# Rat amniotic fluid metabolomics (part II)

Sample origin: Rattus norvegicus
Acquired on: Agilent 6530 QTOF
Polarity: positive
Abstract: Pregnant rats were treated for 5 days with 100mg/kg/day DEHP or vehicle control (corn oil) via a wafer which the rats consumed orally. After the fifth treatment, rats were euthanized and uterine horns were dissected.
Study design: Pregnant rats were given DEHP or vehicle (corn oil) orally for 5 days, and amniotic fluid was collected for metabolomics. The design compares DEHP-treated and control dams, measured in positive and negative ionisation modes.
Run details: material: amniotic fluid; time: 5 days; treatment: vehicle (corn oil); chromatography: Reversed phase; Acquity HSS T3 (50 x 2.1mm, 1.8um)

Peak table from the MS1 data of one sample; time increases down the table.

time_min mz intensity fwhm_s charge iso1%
0.52 473.144 9.4e3 4 - -
0.52 609.121 8.1e3 3 - -
0.52 577.008 7.8e3 2 - -
0.52 156.077 4.4e3 3 - -
0.52 511.021 2.6e3 2 - -
0.52 542.134 2.3e3 3 - -
0.53 631.116 1.1e4 2 1 19
0.53 155.079 9.8e3 3 - -
0.53 563.127 9.7e3 3 - -
0.53 177.061 9.3e3 4 - -
0.53 340.933 9.3e3 3 - -
0.53 313.037 9.0e3 3 - -
0.53 343.026 8.0e3 3 - -
0.53 476.909 7.6e3 2 - -
0.53 699.103 6.9e3 2 - -
0.53 544.898 6.6e3 2 - -
0.53 767.090 5.2e3 2 - -
0.53 517.000 3.8e3 2 - -
0.53 410.920 2.3e3 3 - -
0.53 185.071 2.1e3 4 - -
0.53 178.060 2.0e3 3 - -
0.54 906.834 1.0e4 2 - -
0.54 446.891 7.5e3 2 - -
0.54 174.938 5.4e3 3 - -
0.54 106.951 4.9e3 2 - -
0.55 207.051 1.1e4 3 - -
0.55 641.231 8.4e3 3 - -
0.55 663.223 8.2e3 3 - -
0.55 413.136 7.3e3 4 - -
0.55 344.867 6.1e3 2 - -
0.55 731.213 5.3e3 4 - -
0.55 276.879 4.8e3 3 - -
0.55 709.220 4.5e3 4 - -
0.55 481.120 2.5e3 3 - -
0.55 799.195 2.4e3 3 - -
0.56 576.699 3.8e3 3 - -
0.56 452.752 2.9e3 2 - -
0.57 256.821 7.8e3 2 - -
0.57 196.865 7.0e3 2 - -
0.57 254.825 6.0e3 2 - -
0.57 382.767 5.2e3 2 - -
0.57 322.812 3.4e3 2 - -
0.57 380.769 3.2e3 2 - -
0.57 566.673 3.1e3 2 - -
0.57 568.669 2.7e3 3 - -
0.57 694.618 2.2e3 2 - -
0.57 326.806 2.1e3 2 - -
0.58 510.711 2.8e3 3 - -
0.58 578.697 2.6e3 3 - -
0.59 222.868 3.5e3 2 - -
0.61 372.719 5.5e3 2 - -
0.61 430.679 4.0e3 2 - -
0.61 374.715 3.9e3 2 - -
0.61 143.031 2.7e3 2 - -
0.61 376.713 1.9e3 2 - -
0.62 235.144 1.2e4 2 - -
0.62 151.122 1.0e4 2 - -
0.62 175.038 5.7e3 3 - -
0.62 380.902 3.8e3 2 - -
0.62 122.051 3.7e3 3 - -
0.62 56.034 3.6e3 3 - -
0.62 296.906 2.1e3 2 - -
0.63 180.993 1.0e4 3 - -
0.63 223.070 6.6e3 2 - -
0.63 344.067 2.1e3 3 - -
0.64 277.095 3.5e3 3 - -
0.64 129.045 2.2e3 3 - -
0.64 217.972 5.3e3 2 - -
0.64 375.129 4.9e3 3 - -
0.64 332.074 3.8e3 4 - -
0.64 333.892 3.7e3 3 - -
0.64 449.057 3.1e3 5 - -
0.64 220.150 2.1e3 2 - -
0.64 493.028 1.9e3 2 - -
0.65 148.962 5.7e3 3 - -
0.65 317.222 5.2e3 2 - -
0.65 427.078 4.0e3 2 - -
0.65 351.049 3.4e3 3 - -
0.65 406.117 3.3e3 2 - -
0.65 253.101 3.1e3 2 - -
0.65 241.060 3.0e3 3 - -
0.65 471.042 2.2e3 3 - -
0.65 340.160 2.0e3 2 - -
0.66 527.142 5.2e3 3 - -
0.66 407.170 4.9e3 3 - -
0.66 305.193 4.5e3 3 - -
0.66 194.026 2.7e3 5 - -
0.67 400.055 3.8e3 3 - -
0.69 128.061 1.9e3 3 - -
0.70 310.108 7.7e3 3 - -
0.70 198.031 4.3e3 3 - -
0.70 439.038 4.3e3 3 - -
0.70 274.948 2.2e3 3 - -
0.70 250.148 2.1e3 3 - -
0.71 130.044 1.1e4 3 - -
0.71 665.013 9.6e3 2 1 27
0.71 230.984 8.2e3 3 - -
0.71 686.996 7.2e3 3 1 23
0.71 129.013 6.9e3 3 - -
0.71 708.979 5.0e3 2 1 26
0.71 643.030 4.9e3 2 - -
0.71 494.965 4.7e3 3 1 26
0.71 901.010 4.3e3 2 - -
0.71 923.001 3.8e3 3 - -
0.71 730.961 3.3e3 4 - -
0.71 417.053 3.0e3 2 - -
0.71 219.080 2.9e3 2 - -
0.71 466.974 2.6e3 3 - -
0.71 190.065 2.4e3 5 - -
0.71 79.017 2.2e3 3 - -
0.71 680.983 2.1e3 4 - -
0.71 488.959 2.0e3 3 - -
0.71 361.122 1.9e3 4 - -
0.72 383.099 3.5e3 2 - -
0.72 267.053 2.8e3 4 - -
0.73 120.066 1.2e4 8 - -
0.73 156.071 9.6e3 3 - -
0.73 173.036 5.5e3 3 - -
0.73 259.085 4.2e3 4 - -
0.73 119.011 2.9e3 3 - -
0.74 159.054 2.6e3 4 - -
0.74 408.031 2.3e3 6 - -
0.74 131.083 2.2e3 4 - -
0.74 148.001 1.9e3 8 - -
0.74 284.018 3.6e3 4 - -
0.74 84.956 3.0e3 4 - -
0.74 141.954 2.9e3 3 - -
0.74 181.006 2.4e3 9 - -
0.74 262.036 2.3e3 4 - -
0.74 126.047 2.1e3 8 - -
0.75 148.978 3.1e3 4 - -
0.75 110.006 2.3e3 3 - -
0.76 132.986 5.0e3 3 - -
0.76 76.995 2.6e3 5 - -
0.77 156.074 8.1e3 20 1 16
0.77 176.119 3.7e3 17 - -
0.77 146.025 3.5e3 4 - -
0.78 170.017 5.9e3 2 - -
0.78 229.117 4.9e3 5 - -
0.78 251.979 2.5e3 4 - -
0.79 219.024 7.1e3 5 - -
0.79 249.107 6.4e3 4 - -
0.79 168.027 6.2e3 4 - -
0.79 166.077 2.9e3 3 - -
0.79 167.089 2.6e3 6 - -
0.79 128.983 2.3e3 3 - -
0.79 130.523 2.0e3 5 - -
0.80 233.982 6.0e3 4 - -
0.80 91.037 3.7e3 3 - -
0.80 142.938 3.0e3 8 - -
0.80 164.919 2.6e3 7 - -
0.80 176.031 2.1e3 5 - -
0.81 205.035 5.2e3 3 - -
0.81 374.100 2.2e3 5 - -
0.81 154.055 2.2e3 12 - -
0.82 244.089 1.1e4 4 - -
0.82 345.048 3.2e3 4 - -
0.82 190.080 2.8e3 3 - -
0.82 471.179 2.5e3 4 - -
0.83 266.072 9.9e3 4 - -
0.83 325.038 6.1e3 4 - -
0.83 146.082 2.1e3 4 - -
0.84 245.184 8.1e3 4 1 19
0.84 303.056 5.6e3 3 - -
0.84 247.127 5.2e3 3 - -
0.84 493.162 4.0e3 3 - -
0.84 173.087 3.8e3 4 - -
0.84 281.075 3.7e3 3 - -
0.84 348.066 2.7e3 8 - -
0.84 264.044 2.7e3 10 - -
0.84 313.069 2.4e3 4 - -
0.84 258.027 2.1e3 5 - -
0.84 57.056 3.3e3 6 - -
0.84 129.518 2.8e3 4 - -
0.84 402.151 2.4e3 3 - -
0.85 155.041 1.0e4 4 - -
0.85 214.011 4.9e3 6 - -
0.85 115.049 3.5e3 7 - -
0.85 246.067 2.7e3 7 - -
0.86 219.095 4.9e3 7 - -
0.87 217.066 4.5e3 7 - -
0.87 146.027 3.0e3 7 - -
0.87 280.130 2.0e3 6 - -
0.88 192.032 1.2e4 10 1 11
0.89 211.103 6.8e3 3 - -
0.89 367.154 2.7e3 8 1 27
0.89 74.022 6.2e3 4 - -
0.89 139.049 4.9e3 5 - -
0.89 322.076 4.1e3 6 - -
0.89 170.077 4.0e3 7 - -
0.89 186.107 3.4e3 4 - -
0.89 264.039 2.1e3 6 - -
0.90 245.077 2.9e3 3 - -
0.90 367.157 2.7e3 8 1 28
0.90 269.072 2.5e3 5 - -
0.90 283.040 2.0e3 3 - -
0.90 438.193 2.0e3 4 - -
0.91 475.154 1.1e4 4 1 20
0.91 248.064 7.5e3 8 - -
0.91 348.070 6.9e3 4 1 26
0.91 405.169 3.0e3 5 - -
0.92 503.150 2.1e3 6 1 41
0.93 168.064 6.6e3 6 - -
0.93 266.049 4.8e3 4 - -
0.93 213.037 4.2e3 4 - -
0.93 216.205 2.8e3 7 - -
0.93 174.036 2.6e3 15 - -
0.94 315.226 9.7e3 4 - -
0.94 128.985 3.9e3 8 - -
0.94 386.117 3.5e3 7 - -
0.94 61.010 2.6e3 7 - -
0.94 310.063 2.6e3 6 - -
0.94 155.034 2.3e3 3 - -
0.94 188.098 2.1e3 7 - -
0.94 265.026 1.9e3 12 - -
0.95 123.042 1.0e4 8 - -
0.95 278.038 3.1e3 6 - -
0.95 550.151 2.2e3 4 - -
0.95 369.079 2.2e3 7 - -
0.95 142.939 2.1e3 6 - -
0.95 241.149 2.0e3 4 - -
0.96 153.054 8.1e3 5 - -
0.96 305.097 6.9e3 5 - -
0.96 327.078 4.3e3 6 - -
0.96 486.169 4.1e3 4 - -
0.97 205.048 7.9e3 5 - -
0.97 233.987 5.1e3 7 - -
0.97 220.034 4.6e3 6 - -
0.97 87.025 2.1e3 7 - -
0.97 309.049 2.0e3 10 - -
0.98 137.074 1.1e4 8 - -
0.98 170.013 8.7e3 9 - -
0.98 147.040 8.4e3 9 - -
0.98 219.018 7.8e3 5 - -
0.98 110.011 7.6e3 7 - -
0.98 148.047 5.9e3 5 - -
0.98 247.138 3.8e3 3 - -
0.98 299.109 2.4e3 6 - -
0.98 363.154 2.2e3 9 - -
0.99 302.120 2.2e3 5 - -
0.99 114.055 7.4e3 4 - -
0.99 120.064 5.0e3 19 - -
0.99 335.976 2.3e3 4 - -
0.99 263.127 2.1e3 6 - -
1.00 343.160 4.6e3 6 - -
1.01 262.127 5.2e3 5 - -
1.01 321.014 3.4e3 5 - -
1.01 168.060 3.3e3 4 - -
1.01 429.027 2.8e3 4 - -
1.01 138.053 2.6e3 10 - -
1.01 412.054 2.5e3 6 - -
1.01 604.085 2.3e3 4 - -
1.01 146.030 2.2e3 7 - -
1.02 236.997 8.4e3 6 - -
1.02 116.103 7.2e3 6 - -
1.02 230.987 4.7e3 6 1 14
1.02 212.008 4.4e3 3 - -
1.02 113.504 3.4e3 5 - -
1.02 423.009 3.2e3 4 - -
1.02 161.011 3.0e3 5 - -
1.02 210.059 2.6e3 3 - -
1.02 272.007 2.4e3 6 - -
1.02 287.979 2.2e3 4 - -
1.02 312.111 2.0e3 11 - -
1.03 136.506 6.6e3 4 - -
1.03 139.002 3.9e3 6 1 16
1.03 58.065 3.4e3 5 - -
1.03 219.090 2.2e3 6 - -
1.03 140.987 2.1e3 5 - -
1.03 127.502 2.0e3 5 - -
1.04 318.119 1.1e4 9 1 25
1.04 282.118 5.6e3 5 - -
1.04 249.052 3.4e3 6 - -
1.06 168.027 3.5e3 4 - -
1.06 156.981 2.9e3 3 - -
1.06 198.074 2.8e3 7 - -
1.06 125.067 2.7e3 3 - -
1.07 186.109 4.1e3 6 - -
1.08 168.063 2.5e3 15 - -
1.08 122.030 2.5e3 12 - -
1.08 90.502 2.3e3 4 - -
1.09 295.066 3.0e3 4 - -
1.09 145.041 2.8e3 9 - -
1.09 198.009 2.0e3 5 - -
1.09 208.064 2.0e3 3 - -
1.10 143.031 3.3e3 10 - -
1.12 133.037 3.8e3 3 - -
1.12 86.059 3.1e3 9 - -
1.12 168.059 2.5e3 3 - -
1.13 346.124 2.4e3 7 - -
1.14 331.132 4.5e3 10 1 24
1.14 280.088 2.5e3 5 - -
1.14 173.040 2.3e3 10 - -
1.14 104.051 2.2e3 4 - -
1.14 188.053 3.9e3 11 - -
1.16 158.113 2.4e3 7 - -
1.16 125.528 2.1e3 4 - -
1.17 105.014 2.4e3 6 - -
1.17 142.956 2.0e3 3 - -
1.17 144.105 2.0e3 4 - -
1.18 84.044 1.1e4 4 1 9
1.18 91.017 9.0e3 5 - -
1.18 259.094 3.6e3 3 - -
1.18 111.530 3.5e3 4 - -
1.18 107.069 2.2e3 10 - -
1.18 229.977 2.1e3 3 - -
1.18 349.069 2.0e3 8 - -
1.19 191.022 5.8e3 10 - -
1.19 214.003 4.7e3 4 - -
1.19 122.028 2.9e3 15 - -
1.20 169.058 3.1e3 4 - -
1.21 90.054 6.3e3 5 - -
1.22 168.014 3.8e3 8 - -
1.22 182.983 2.9e3 12 - -
1.22 168.060 2.4e3 4 - -
1.22 126.979 1.9e3 27 - -
1.23 229.153 6.6e3 28 - -
1.23 114.054 5.8e3 5 - -
1.23 317.995 2.6e3 15 - -
1.23 150.987 2.0e3 9 - -
1.24 141.957 9.2e3 26 1 18
1.24 172.975 4.3e3 23 - -
1.24 192.061 4.2e3 4 - -
1.24 162.107 3.8e3 5 1 17
1.24 153.039 9.9e3 9 - -
1.24 189.134 3.0e3 12 - -
1.25 84.959 9.9e3 23 - -
1.25 186.109 4.0e3 13 - -
1.26 202.116 5.6e3 9 - -
1.26 158.001 2.9e3 12 - -
1.27 140.066 3.2e3 21 - -
1.27 120.060 3.0e3 3 - -
1.28 228.083 9.9e3 5 - -
1.28 206.098 7.7e3 5 - -
1.28 189.131 3.5e3 5 - -
1.28 219.135 2.0e3 4 - -
1.29 582.175 8.9e3 4 1 32
1.29 363.152 8.6e3 5 1 24
1.29 220.035 6.8e3 5 - -
1.29 499.068 6.1e3 6 1 26
1.29 167.063 5.9e3 8 - -
1.29 266.031 5.4e3 5 - -
1.29 385.136 3.6e3 5 1 23
1.29 188.123 3.2e3 6 - -
1.29 221.088 3.1e3 7 - -
1.29 324.072 2.4e3 4 - -
1.29 169.088 2.1e3 6 - -
1.29 401.100 3.3e3 6 - -
1.29 124.044 2.3e3 5 - -
1.30 182.985 2.0e3 10 - -
1.31 267.057 7.4e3 7 - -
1.31 171.061 4.1e3 4 - -
1.32 213.122 6.0e3 18 - -
1.32 162.111 2.3e3 11 - -
1.33 483.218 8.6e3 4 1 24
1.33 505.200 3.3e3 3 - -
1.33 226.054 2.2e3 5 - -
1.34 113.035 5.2e3 5 - -
1.34 375.115 2.5e3 9 - -
1.34 162.527 2.2e3 4 - -
1.35 202.118 2.6e3 4 - -
1.35 221.093 2.5e3 4 - -
1.36 164.072 2.1e3 11 - -
1.36 215.018 2.0e3 7 - -
1.37 206.101 4.2e3 6 - -
1.37 124.029 2.6e3 4 - -
1.37 322.077 2.3e3 4 - -
1.37 344.060 2.0e3 5 - -
1.37 453.170 2.0e3 7 - -
1.38 247.050 4.2e3 4 - -
1.38 274.095 3.4e3 16 - -
1.38 267.144 3.0e3 4 - -
1.38 142.999 2.9e3 8 - -
1.39 138.052 2.3e3 7 - -
1.40 241.154 7.8e3 19 - -
1.40 344.132 2.3e3 9 - -
1.40 201.568 1.9e3 5 - -
1.41 269.089 2.7e3 11 - -
1.43 305.102 3.2e3 4 - -
1.44 258.106 3.8e3 2 - -
1.44 186.112 6.2e3 8 1 16
1.44 203.053 5.3e3 18 - -
1.44 307.045 3.6e3 15 - -
1.44 281.080 2.2e3 6 - -
1.45 176.066 7.7e3 14 1 11
1.45 447.204 3.8e3 10 - -
1.45 142.942 3.2e3 10 - -
1.46 454.220 6.0e3 10 1 23
1.46 329.145 2.4e3 4 - -
1.47 166.074 3.7e3 9 - -
1.47 385.132 2.9e3 5 - -
1.47 188.055 2.8e3 8 - -
1.47 438.252 2.2e3 10 - -
1.47 263.195 1.9e3 8 - -
1.48 285.178 4.1e3 11 - -
1.48 476.201 2.4e3 12 - -
1.49 301.144 8.2e3 10 - -
1.49 421.096 3.7e3 15 - -
1.50 134.212 2.1e3 7 - -
1.52 280.091 4.4e3 8 - -
